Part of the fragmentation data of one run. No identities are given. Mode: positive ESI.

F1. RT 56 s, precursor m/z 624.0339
125.9893:1
246.9195:1
289.9397:2
291.9388:1
329.9532:2
331.9538:2
351.9614:3
373.9649:1
393.9718:3
396.9542:1
413.9751:4
415.9696:3
455.9872:4
457.9833:1
475.9940:4
477.9868:8
540.0054:14
541.0070:3
542.0070:1
558.0154:5
622.0293:100
624.0297:4

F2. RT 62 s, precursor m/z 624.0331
245.9364:1
269.9356:1
290.9292:1
309.9515:1
331.9507:2
351.9593:2
393.9703:3
395.9676:1
413.9758:2
415.9705:4
455.9841:3
457.9865:1
475.9918:2
477.9878:7
478.9868:1
495.9966:1
540.0040:13
541.0082:3
558.0138:4
559.0160:1
622.0278:100
624.0326:3

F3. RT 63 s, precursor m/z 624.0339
269.9355:2
289.9409:1
290.9290:2
309.9523:1
331.9512:3
349.9640:1
351.9564:2
353.9563:2
373.9627:1
393.9681:5
395.9662:2
411.9778:1
413.9761:3
415.9694:2
455.9818:3
475.9924:5
477.9895:6
540.0040:15
541.0088:3
558.0151:5
622.0282:100
624.0304:2

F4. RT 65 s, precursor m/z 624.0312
269.9370:1
289.9419:1
291.9402:1
329.9624:1
331.9512:4
333.9452:1
353.9543:2
373.9619:1
393.9683:6
395.9653:1
413.9754:3
415.9737:2
455.9858:3
457.9877:2
475.9928:3
477.9886:6
478.9876:1
540.0056:17
541.0106:2
558.0164:5
622.0281:100
624.0300:3

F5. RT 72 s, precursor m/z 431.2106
113.9171:13
116.0732:12
125.0674:13
129.1008:22
131.0072:12
141.1170:12
156.0994:32
184.0885:17
192.1126:12
198.7818:19
201.1231:53
203.1001:100
207.0494:21
231.1252:15
231.1735:14
244.1367:13
251.0718:13
254.1077:13
272.0930:15
285.0945:15
313.2018:15
416.0746:14

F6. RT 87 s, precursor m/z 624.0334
267.9405:1
269.9333:1
289.9434:1
291.9380:1
329.9612:1
331.9504:2
351.9580:2
353.9503:1
373.9673:1
393.9697:3
395.9689:2
413.9762:3
415.9720:3
455.9861:5
457.9838:1
475.9923:5
477.9864:5
540.0046:15
541.0059:2
558.0158:6
622.0287:100
624.0325:3

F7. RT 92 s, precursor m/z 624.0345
269.9344:1
289.9435:1
290.9251:1
291.9372:2
331.9490:2
351.9576:2
353.9538:1
371.9649:1
373.9610:1
393.9685:4
395.9740:1
413.9756:2
415.9706:5
455.9845:3
457.9844:1
475.9924:4
477.9888:6
540.0046:16
541.0083:2
558.0143:6
622.0289:100
624.0349:4

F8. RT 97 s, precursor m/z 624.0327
248.9787:1
289.9416:1
290.9290:2
309.9500:2
311.9497:1
331.9518:3
333.9478:2
351.9581:3
373.9594:2
393.9712:4
413.9755:3
415.9742:3
416.9631:1
455.9867:3
457.9830:2
475.9959:4
477.9915:7
540.0048:17
541.0099:3
558.0145:6
622.0291:100
624.0319:3

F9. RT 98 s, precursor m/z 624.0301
269.9347:1
289.9406:2
290.0072:1
290.9246:2
331.9534:3
351.9631:2
352.9444:1
353.9568:1
373.9694:1
393.9688:6
413.9743:3
415.9695:3
455.9860:4
457.9820:1
475.9930:4
477.9874:8
540.0059:17
541.0054:3
558.0137:6
622.0284:100
624.0341:3

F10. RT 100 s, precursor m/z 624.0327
289.9396:1
290.9241:1
331.9512:2
333.9475:1
393.9695:4
395.9651:1
411.9828:1
413.9730:3
415.9702:2
455.9875:4
457.9809:1
475.9942:4
477.9890:4
540.0062:14
541.0087:2
558.0143:5
622.0286:100
624.0316:2

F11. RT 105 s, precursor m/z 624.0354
269.9366:2
289.9435:2
290.9286:1
331.9519:2
349.9595:1
351.9595:1
393.9704:4
413.9810:2
415.9728:3
455.9875:3
457.9815:1
475.9913:4
477.9873:5
540.0045:14
541.0042:3
558.0154:5
622.0291:100
624.0336:3

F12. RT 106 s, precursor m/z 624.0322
289.9420:1
329.9543:1
331.9524:2
351.9614:2
393.9698:3
413.9729:4
415.9719:3
455.9841:4
457.9787:2
475.9909:4
477.9894:5
478.9840:1
540.0050:15
541.0100:3
558.0157:6
622.0291:100
624.0330:4

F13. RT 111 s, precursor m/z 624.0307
267.9406:2
269.9371:1
289.9413:2
291.9380:1
311.9476:1
331.9521:2
351.9578:2
353.9519:1
373.9633:1
393.9702:4
413.9759:2
415.9732:2
455.9885:3
457.9854:2
475.9971:4
477.9863:5
478.9867:2
540.0060:16
541.0063:2
558.0150:5
622.0289:100
624.0333:4

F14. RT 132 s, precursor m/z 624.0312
269.9359:1
287.9442:1
289.9406:2
291.9384:1
292.9256:2
311.9471:1
331.9531:2
351.9586:2
393.9701:5
413.9760:3
415.9722:3
455.9854:3
457.9838:1
475.9919:5
477.9893:7
540.0047:14
541.0099:2
558.0154:5
622.0298:100
622.1458:1
624.0331:4

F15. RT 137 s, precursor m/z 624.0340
168.0013:1
289.9411:2
290.9265:1
331.9529:2
351.9614:1
353.9563:1
393.9701:4
395.9629:1
413.9767:3
415.9700:3
455.9882:3
475.9909:3
477.9876:5
478.9893:1
540.0067:16
541.0066:2
558.0170:5
559.0149:1
622.0295:100
624.0312:4

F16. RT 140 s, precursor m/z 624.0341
269.9351:2
289.9421:2
290.9278:2
291.9418:2
311.9431:1
331.9519:3
351.9576:2
391.9748:1
393.9712:5
395.9632:1
413.9728:2
415.9707:3
455.9882:4
457.9835:2
475.9918:5
477.9890:6
540.0047:15
541.0127:2
558.0163:7
559.0162:1
622.0289:100
624.0297:3

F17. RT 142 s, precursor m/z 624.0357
186.9609:1
267.9399:1
269.9332:1
289.9404:1
292.9221:1
311.9508:1
329.9577:2
331.9509:2
351.9577:1
393.9675:3
413.9766:2
415.9724:2
455.9897:4
457.9806:1
475.9935:3
477.9876:7
478.9850:1
540.0062:15
541.0048:3
558.0147:5
622.0283:100
624.0303:3

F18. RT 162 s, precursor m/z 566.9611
110.0714:15
129.0623:16
129.1007:19
168.1133:18
183.0735:17
187.1101:15
197.1330:19
207.1231:18
213.0860:35
215.1378:73
225.1207:15
227.1084:18
230.1127:100
235.1197:42
243.1338:41
244.1233:21
244.1654:15
266.1092:24
297.1488:16
301.1588:15
304.1751:15
438.2438:18

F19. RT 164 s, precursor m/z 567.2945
96.1310:14
98.0603:18
107.0481:14
116.0688:23
126.0529:22
127.0886:27
129.1002:20
136.0704:21
155.0781:16
186.0761:20
197.1273:16
213.0878:18
215.1384:46
230.1124:100
235.1148:25
243.1328:31
266.1146:34
284.1772:17
304.1683:21
363.2079:18
414.1753:15
473.1871:15

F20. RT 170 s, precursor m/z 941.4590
204.0892:19
212.1387:15
213.0996:18
217.1124:15
260.0929:14
266.1895:20
294.1815:27
298.1721:15
313.1243:13
331.1333:22
352.1950:16
367.1375:15
377.2307:22
395.2291:34
428.1782:14
593.3118:14
604.0866:12
611.3375:100
612.3362:17
725.3506:44
726.3535:13
941.4590:32

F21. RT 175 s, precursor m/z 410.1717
129.1012:100
136.0767:67
148.0637:29
155.0792:24
158.0268:28
164.1061:23
165.1352:24
166.0641:26
171.1103:29
181.0583:30
183.1526:30
185.0324:25
195.1141:24
201.1205:53
215.0491:23
229.1515:75
240.1326:27
250.1145:25
261.0322:24
324.1852:22
324.2100:32
339.2277:24

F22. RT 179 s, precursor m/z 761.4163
126.0541:27
141.0745:11
155.0829:10
195.1076:15
197.1277:13
199.1140:11
204.0835:22
207.1095:9
212.2356:10
274.1342:10
294.1811:28
371.1933:78
372.1969:12
387.1393:9
391.2314:21
392.2345:12
439.0777:9
547.1052:9
585.3319:13
659.3287:9
664.3619:20
761.4152:100

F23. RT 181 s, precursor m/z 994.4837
204.0848:7
212.1400:8
232.2720:4
266.1848:6
274.1396:12
294.1793:21
295.1815:6
371.1909:100
372.1919:20
373.1905:5
409.2104:6
422.2688:4
486.2192:9
487.2200:6
624.2950:18
625.3057:5
648.1428:4
664.3663:40
665.3665:10
666.3757:5
721.3359:4
994.4849:23

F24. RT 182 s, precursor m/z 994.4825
98.0603:6
203.1006:5
204.0833:9
212.1388:8
274.1342:14
275.1482:5
294.1783:30
371.1905:100
372.1515:6
372.1923:22
373.1995:7
428.1805:7
448.0790:5
486.2163:10
536.2155:5
606.2919:6
624.2990:21
625.2905:10
664.3609:43
665.3681:20
666.3714:10
994.4797:36

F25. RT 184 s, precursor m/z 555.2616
136.0766:41
167.1166:24
171.1088:34
175.0766:20
185.0543:42
186.0520:22
187.1104:19
191.0633:42
195.1102:26
197.1263:22
199.1057:33
212.1383:30
242.0739:75
260.0863:63
266.1898:30
294.1801:46
296.1563:26
371.1861:23
389.1617:43
486.2163:100
487.2155:55
508.2140:21

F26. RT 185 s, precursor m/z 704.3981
126.0536:27
138.0543:14
195.1109:32
197.1234:12
213.1228:13
217.1179:49
218.1186:12
252.1786:13
294.1832:24
314.1727:100
315.1706:21
363.2379:18
364.2421:12
391.2307:41
392.2327:17
393.2438:12
442.1639:15
460.3001:12
469.3941:13
607.3416:27
608.3572:17
704.3956:50

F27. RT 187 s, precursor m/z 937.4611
120.0656:8
204.0858:11
212.1413:7
213.1372:9
217.1184:10
221.1036:7
242.0920:5
294.1793:24
295.1875:15
314.1675:100
315.1724:26
370.0031:5
486.5941:5
497.2365:5
525.2332:6
579.7379:5
596.3027:7
607.3456:32
608.3483:23
624.2914:17
625.3065:13
937.4583:18

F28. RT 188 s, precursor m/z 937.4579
212.1425:11
217.1155:10
218.1227:10
261.0869:8
294.1785:38
294.2287:11
314.1709:100
315.1726:26
391.0407:9
409.2074:10
488.2444:9
499.2201:9
525.2026:9
525.2375:8
607.3431:44
608.3504:24
609.3513:9
624.2967:19
626.2864:9
669.1138:8
681.6511:8
937.4708:37

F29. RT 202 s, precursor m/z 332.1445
189.0455:6
191.0609:7
203.0616:19
204.0691:24
205.0764:19
217.0777:5
218.0841:4
227.1019:3
231.0571:54
231.0921:15
232.0589:7
232.0939:4
245.1091:100
246.1111:13
268.1440:10
286.1336:4
288.1515:55
289.1532:9
294.1231:4
314.1308:95
315.1326:14
332.1411:59

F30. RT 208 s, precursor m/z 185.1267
98.9699:35
113.9553:37
116.0572:52
122.0427:47
128.0534:37
131.9760:44
133.0334:52
134.0396:35
134.0668:38
135.0455:34
136.0538:98
141.0439:35
144.0532:39
148.0557:87
155.0622:94
160.0408:34
161.0513:61
163.0673:100
167.0715:37
168.0651:34
175.0339:34
175.0658:65

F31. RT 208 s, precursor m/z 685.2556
129.0963:5
138.0548:5
145.0522:4
167.0858:4
191.1139:4
202.0886:4
204.0874:4
213.1229:4
245.1140:6
247.1848:4
324.1783:4
331.1631:4
332.1356:8
354.1220:100
354.2206:5
355.1245:32
356.1297:6
388.0906:5
428.2101:13
571.1840:7
622.0279:4
652.2182:4

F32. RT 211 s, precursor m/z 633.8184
129.1008:53
143.1162:26
144.0809:17
159.0892:42
171.1105:32
187.0685:30
187.1054:100
188.1194:18
191.0616:20
229.1596:41
285.0288:15
298.1153:23
300.1570:23
303.1778:15
312.1232:15
317.1122:38
332.1371:24
334.1373:17
351.2794:19
354.1241:21
371.1850:17
476.1322:15

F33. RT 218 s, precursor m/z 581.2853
101.0728:23
110.0691:39
116.0710:28
130.0150:31
159.1123:91
169.0935:35
173.1286:89
187.1070:54
201.1224:32
213.0853:33
217.0777:27
226.0803:36
230.1127:100
237.1218:25
295.1414:24
309.0012:27
330.1937:25
332.0700:29
346.1237:31
428.1776:27
489.2512:27
516.2206:28

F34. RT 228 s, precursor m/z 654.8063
130.0617:27
145.0946:27
159.0898:43
159.1106:96
160.0977:41
186.0868:31
187.1055:77
191.1013:100
240.1306:41
242.0798:27
258.1441:47
260.1414:31
270.1482:31
288.1527:52
297.1530:27
341.6583:30
357.1564:33
375.1717:27
393.0363:30
435.1787:33
446.2357:28
456.2224:29

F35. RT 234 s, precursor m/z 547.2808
129.1014:21
132.1001:20
136.0738:100
147.1122:29
166.0800:19
207.0553:16
233.0901:16
233.1277:33
244.1644:78
248.0699:18
251.1009:36
261.1194:34
268.1397:20
279.0959:34
282.0721:18
357.6993:19
358.1780:19
372.1937:16
411.1954:15
443.2746:16
454.2993:27
470.1827:22

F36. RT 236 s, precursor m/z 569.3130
104.0200:5
133.0652:3
136.0705:3
138.0548:3
156.0799:3
166.0926:3
177.1022:4
185.1629:5
193.0368:3
213.1584:6
223.1046:3
245.1133:8
257.1271:3
305.0810:4
374.1291:3
379.2059:3
386.2601:3
396.0963:3
438.0957:3
440.1520:3
496.7982:3
569.3146:100

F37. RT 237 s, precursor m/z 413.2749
119.0875:6
120.0817:6
143.1242:6
145.0468:7
157.1332:16
158.1370:10
166.0868:11
173.1800:6
180.0984:8
201.1220:7
211.0993:7
216.1456:6
224.0575:6
229.1528:100
230.1589:13
283.1080:6
304.2067:7
314.1271:6
320.1062:6
341.2176:7
389.2780:6
406.6974:7

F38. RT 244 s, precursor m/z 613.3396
102.0575:6
136.1044:5
154.0845:5
171.1065:5
185.1328:6
200.1405:5
221.0356:5
229.1511:5
231.0949:6
250.1088:6
264.1384:7
328.7499:5
344.0282:5
386.0917:5
404.2393:5
417.1398:6
447.6956:5
485.7919:5
561.2223:5
579.7521:6
605.2836:6
613.3391:100

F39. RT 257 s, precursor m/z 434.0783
110.0653:14
120.0788:37
130.0925:14
132.0751:16
144.0602:13
158.0877:14
159.0911:34
170.0595:16
180.0996:19
201.1231:16
204.8501:15
229.1519:16
272.0822:18
273.0880:17
283.1391:17
285.1550:14
309.9643:14
354.1231:48
355.1233:27
416.0648:100
417.0706:23
434.0809:85

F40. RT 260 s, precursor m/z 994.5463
195.1182:10
203.1213:5
227.1764:6
228.1794:5
265.1541:4
324.2305:8
332.1358:15
366.1316:5
378.3278:4
379.1956:5
518.3286:4
574.2812:6
671.3253:13
671.3866:6
672.3160:5
673.3530:5
768.3759:100
769.3811:36
769.4902:7
770.3796:12
863.4660:5
994.5484:19

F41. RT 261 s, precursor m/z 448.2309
67.9201:16
120.0792:94
129.1012:100
139.9836:16
156.0702:22
159.0932:21
171.0843:14
180.0347:14
210.1415:15
229.1525:28
235.1053:28
245.0872:24
249.1105:17
261.0871:27
265.0991:15
281.0315:15
295.0716:18
314.1306:21
332.1466:28
346.1519:16
377.2885:15
417.6741:14

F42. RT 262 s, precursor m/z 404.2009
120.0768:32
122.0564:34
153.0082:32
170.0655:47
180.0998:100
198.0538:28
221.1362:28
224.0990:31
233.0638:63
261.1253:28
266.0578:35
269.2023:34
277.1064:30
277.1759:28
278.1895:28
284.1255:37
306.1894:31
341.2406:32
342.1490:30
343.1774:37
386.2013:28
404.2036:47

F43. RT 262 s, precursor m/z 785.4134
187.1147:7
215.1297:7
226.1121:7
240.1288:7
244.1252:8
265.1378:10
332.1385:13
333.1403:10
334.1749:8
371.1206:8
384.7027:7
409.4802:8
412.0937:13
449.9446:7
455.0186:7
504.1633:8
519.4693:9
574.3519:7
599.1280:7
636.2949:7
702.2327:7
785.4114:100

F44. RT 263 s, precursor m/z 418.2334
130.0628:6
134.0530:3
146.9973:3
166.0819:5
167.0935:7
168.0998:4
170.0967:4
178.0831:4
180.1016:16
193.0941:9
201.1064:3
231.0518:3
249.1579:3
250.1587:3
275.1387:4
293.1497:19
294.1553:100
295.1566:20
301.1509:6
343.1774:3
356.1176:4
418.2301:23

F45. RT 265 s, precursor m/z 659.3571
129.1028:12
147.0772:13
157.0601:30
159.0783:13
175.0716:35
181.1353:12
199.1119:14
226.1555:31
228.0976:54
229.1544:100
230.1559:12
246.1098:21
288.1139:11
316.1280:14
332.1416:12
333.1348:11
337.1563:12
376.2137:13
403.2293:14
412.2567:11
582.3649:13
610.3579:26

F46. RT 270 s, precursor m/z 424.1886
97.9717:2
120.0812:3
124.0751:20
138.0908:3
159.0890:2
163.0674:3
176.2117:2
179.0886:4
180.1012:100
181.1019:20
182.1080:3
195.1051:3
265.9312:2
273.0392:3
299.1015:2
299.1276:3
303.1665:12
304.1683:7
313.2052:3
331.2155:2
389.1311:2
391.2002:3

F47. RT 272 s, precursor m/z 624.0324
186.9640:1
289.9418:2
290.9270:2
309.9545:1
331.9529:1
343.1598:3
351.9572:2
393.9689:4
413.9795:3
415.9728:2
416.9580:2
455.9857:4
457.9866:1
475.9932:4
476.9966:2
477.9888:5
478.9922:1
540.0063:13
541.0048:2
558.0172:5
622.0281:100
624.0314:2

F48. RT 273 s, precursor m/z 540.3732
110.0722:17
120.0775:19
132.0971:10
147.1038:11
180.0987:11
185.1650:70
186.1677:10
197.1252:15
208.1006:17
211.1412:12
213.1572:51
213.2041:11
215.1365:16
225.0703:11
229.1529:100
257.0467:14
300.0330:11
328.2292:18
338.1424:11
381.1166:10
398.1760:13
495.1382:11

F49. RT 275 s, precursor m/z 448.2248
132.0781:13
180.1015:21
188.1086:17
204.0994:25
220.1002:46
232.0993:24
248.0919:21
260.0887:13
278.1010:20
301.1551:30
302.1561:15
306.0975:100
307.0993:17
308.0986:20
324.1089:74
325.1102:20
326.1255:15
342.1524:16
343.1673:76
344.1634:17
446.2271:14
448.2286:27

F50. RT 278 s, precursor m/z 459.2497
98.0643:11
120.0817:14
133.0835:14
133.9104:10
139.0539:16
155.0723:16
159.0963:14
180.1013:100
180.1342:10
181.1043:36
187.1503:15
233.0757:10
244.0920:14
263.0568:10
284.1392:11
290.1028:22
303.1678:30
304.1797:17
337.2054:10
435.2104:12
437.2426:13
457.2311:11

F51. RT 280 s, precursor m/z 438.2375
107.0488:18
125.9582:12
139.0350:13
148.0770:13
166.0861:14
179.0965:15
180.0947:28
186.0883:12
194.1403:13
207.1138:73
208.1166:18
239.1393:13
299.0696:16
313.1604:18
314.1604:100
315.1652:37
316.1694:13
340.1682:14
347.1672:14
386.1350:13
394.1917:16
438.2425:26

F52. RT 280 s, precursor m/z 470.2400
125.0274:16
129.1020:16
136.0739:17
138.0971:19
164.0683:28
180.0485:48
181.0949:34
187.1447:19
198.0505:26
204.0742:16
207.0740:44
207.1067:18
268.1448:16
270.8748:19
288.0543:24
331.0486:29
348.0756:100
349.1872:16
393.0756:16
413.1486:17
468.3161:16
470.2356:39

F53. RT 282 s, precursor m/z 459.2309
123.0704:7
124.0766:17
130.0660:8
138.0852:7
139.0515:10
140.0636:12
155.0857:8
161.0231:9
174.0890:9
180.1001:100
181.1061:18
183.1100:7
196.0311:7
211.0589:7
233.0636:7
244.0879:11
257.0762:8
259.1500:7
290.1013:8
299.1473:12
303.1740:9
338.1148:9

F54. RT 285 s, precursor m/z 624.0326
125.9905:1
267.9398:1
289.9410:2
329.9531:1
331.9550:2
333.9416:1
336.9536:1
351.9607:2
353.9520:2
391.9740:1
393.9681:4
395.9637:2
413.9770:2
415.9733:2
455.9863:3
457.9777:2
475.9912:4
477.9868:6
540.0052:14
558.0146:5
622.0287:100
624.0319:4

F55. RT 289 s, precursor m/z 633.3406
141.0700:16
143.0649:15
171.1148:15
177.1113:21
180.0986:21
197.1359:17
213.0475:19
229.1490:18
234.0357:15
263.1398:37
283.1750:20
335.1316:20
345.0988:17
346.1520:18
349.1758:17
413.1913:20
552.3024:20
616.3530:19
630.3212:19
630.3297:24
630.8365:18
633.3393:100

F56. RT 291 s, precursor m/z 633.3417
110.0698:71
127.0381:53
128.0010:49
155.0683:65
258.1486:66
261.1290:65
263.1362:53
284.1950:51
331.1637:64
332.0852:77
349.1880:50
351.0842:49
393.2149:54
396.0883:57
401.7497:55
437.2300:59
443.7889:51
581.2756:50
630.3274:100
630.8344:68
630.9064:57
631.3387:89

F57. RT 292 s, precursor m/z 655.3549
129.0737:14
133.0855:37
136.0790:13
144.0762:14
148.0601:15
173.0963:14
173.1277:14
186.1218:17
199.1773:15
201.1271:25
221.1304:16
229.1513:50
261.1288:27
263.1420:17
331.1731:15
424.2523:17
436.2752:15
437.2354:14
481.2650:25
630.3334:17
652.8417:32
655.3518:100

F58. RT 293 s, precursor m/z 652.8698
120.0780:49
133.0852:100
145.0593:37
156.0774:42
173.1303:75
201.1301:45
211.1389:36
219.1136:44
229.1499:73
242.1324:39
259.1230:36
261.1307:41
306.1594:47
339.1248:54
348.1900:42
349.1873:86
393.2088:59
419.2314:39
437.2366:62
500.2401:45
545.6746:40
630.8394:68

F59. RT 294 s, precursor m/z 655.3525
133.0851:13
137.0625:12
180.1007:22
200.0957:12
201.1270:12
214.1127:11
229.1529:15
261.1300:10
288.1591:10
305.1491:16
327.1434:10
331.0320:11
339.1291:14
349.1790:13
398.1648:10
481.2622:11
630.8116:13
652.3463:38
652.8440:22
653.3050:11
653.3530:19
655.3560:100

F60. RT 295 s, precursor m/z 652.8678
120.0793:53
126.0525:52
133.0837:79
133.1065:57
137.0555:61
140.0848:55
151.0745:52
155.0723:48
173.0738:64
199.0918:51
217.1013:100
277.0900:46
332.1475:48
339.6552:46
355.1969:60
375.1962:80
408.1538:47
412.7770:51
437.2284:45
525.2665:57
526.1689:49
547.2654:49

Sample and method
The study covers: Homo sapiens, Rattus norvegicus
Instrument: maXis
Preparation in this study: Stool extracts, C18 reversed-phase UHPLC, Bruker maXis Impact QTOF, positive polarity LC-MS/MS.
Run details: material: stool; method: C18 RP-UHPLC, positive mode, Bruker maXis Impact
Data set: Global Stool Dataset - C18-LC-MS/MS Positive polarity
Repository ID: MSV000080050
